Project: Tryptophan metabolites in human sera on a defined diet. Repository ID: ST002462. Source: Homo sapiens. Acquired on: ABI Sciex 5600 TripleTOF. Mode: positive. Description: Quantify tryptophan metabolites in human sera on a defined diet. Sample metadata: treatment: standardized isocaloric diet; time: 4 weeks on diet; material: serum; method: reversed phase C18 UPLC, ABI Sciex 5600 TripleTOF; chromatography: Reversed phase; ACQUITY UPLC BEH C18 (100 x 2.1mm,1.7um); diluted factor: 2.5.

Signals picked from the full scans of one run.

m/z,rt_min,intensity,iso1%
212.192,13.72,8.2e2,-
222.204,13.72,8.1e2,-
436.852,13.72,7.9e2,42
368.358,13.72,7.2e2,-
428.338,13.72,7.0e2,48
220.190,13.72,4.7e2,-
294.201,13.72,4.5e2,-
179.161,13.72,4.0e2,-
197.174,13.72,4.0e2,-
95.093,13.72,3.8e2,-
417.343,13.72,3.8e2,-
451.322,13.72,3.2e2,-
161.147,13.72,2.9e2,-
81.076,13.72,2.4e2,-
165.181,13.72,2.3e2,-
147.130,13.72,2.2e2,-
170.170,13.72,2.2e2,-
339.324,13.72,1.9e2,-
343.370,13.72,1.8e2,-
151.162,13.72,1.8e2,-
107.094,13.72,1.7e2,-
133.113,13.72,1.7e2,-
210.206,13.72,1.6e2,-
128.118,13.72,1.3e2,-
399.370,13.76,5.7e2,-
406.322,13.76,5.2e2,-
246.256,13.76,3.7e2,-
415.334,13.76,3.6e2,-
382.487,13.76,2.0e2,-
237.210,13.80,2.4e2,-
449.425,13.84,7.3e2,-
451.433,13.84,3.9e2,-
255.259,13.84,2.6e2,-
455.400,13.84,2.1e2,-
365.270,13.84,1.9e2,-
239.262,13.84,1.2e2,-
282.310,13.88,8.4e2,-
417.816,13.88,6.4e2,32
392.332,13.88,6.4e2,-
471.347,13.88,6.3e2,-
200.185,13.88,5.0e2,-
170.135,13.88,4.4e2,-
322.307,13.88,4.2e2,-
353.270,13.88,4.2e2,-
486.022,13.88,3.9e2,-
414.835,13.88,3.9e2,-
153.106,13.88,3.3e2,-
499.048,13.88,2.6e2,-
222.170,13.88,1.7e2,-
470.364,13.88,1.2e2,-
90.514,13.88,8.9e1,-
186.168,13.92,4.6e2,-
498.916,13.92,4.4e2,-
393.339,13.92,3.5e2,-
284.290,13.92,3.3e2,-
306.273,13.92,3.3e2,-
169.139,13.92,2.9e2,-
441.345,13.92,2.7e2,-
341.351,13.92,2.5e2,-
313.315,13.92,2.5e2,-
411.386,13.92,2.3e2,-
420.367,13.92,2.0e2,-
395.380,13.92,1.7e2,-
310.272,13.92,1.6e2,-
285.291,13.92,1.6e2,-
363.316,13.92,1.6e2,-
265.207,13.92,1.3e2,-
277.246,13.95,6.9e2,-
295.259,13.95,5.8e2,-
204.159,13.95,4.5e2,-
379.253,13.95,3.3e2,-
468.887,13.95,2.9e2,-
385.343,13.99,7.3e2,-
487.326,13.99,7.0e2,-
194.135,13.99,4.9e2,-
476.901,13.99,3.1e2,-
405.311,13.99,3.0e2,-
347.330,13.99,3.0e2,-
423.389,13.99,2.1e2,-
357.275,13.99,2.0e2,-
420.321,13.99,1.4e2,-
371.144,13.99,1.3e2,-
361.278,13.99,1.1e2,-
263.219,13.99,9.7e1,-
433.375,14.03,4.8e2,-
155.121,14.03,4.2e2,-
351.274,14.03,4.2e2,-
236.194,14.03,3.4e2,-
441.991,14.03,3.1e2,-
463.398,14.03,2.9e2,-
203.186,14.03,2.4e2,-
409.330,14.03,1.8e2,-
171.118,14.03,1.7e2,-
389.311,14.03,1.4e2,-
313.177,14.03,1.1e2,-
384.872,14.03,8.6e1,-
443.862,14.07,7.4e2,18
435.346,14.07,7.1e2,49
257.203,14.07,6.3e2,-
253.243,14.07,4.7e2,-
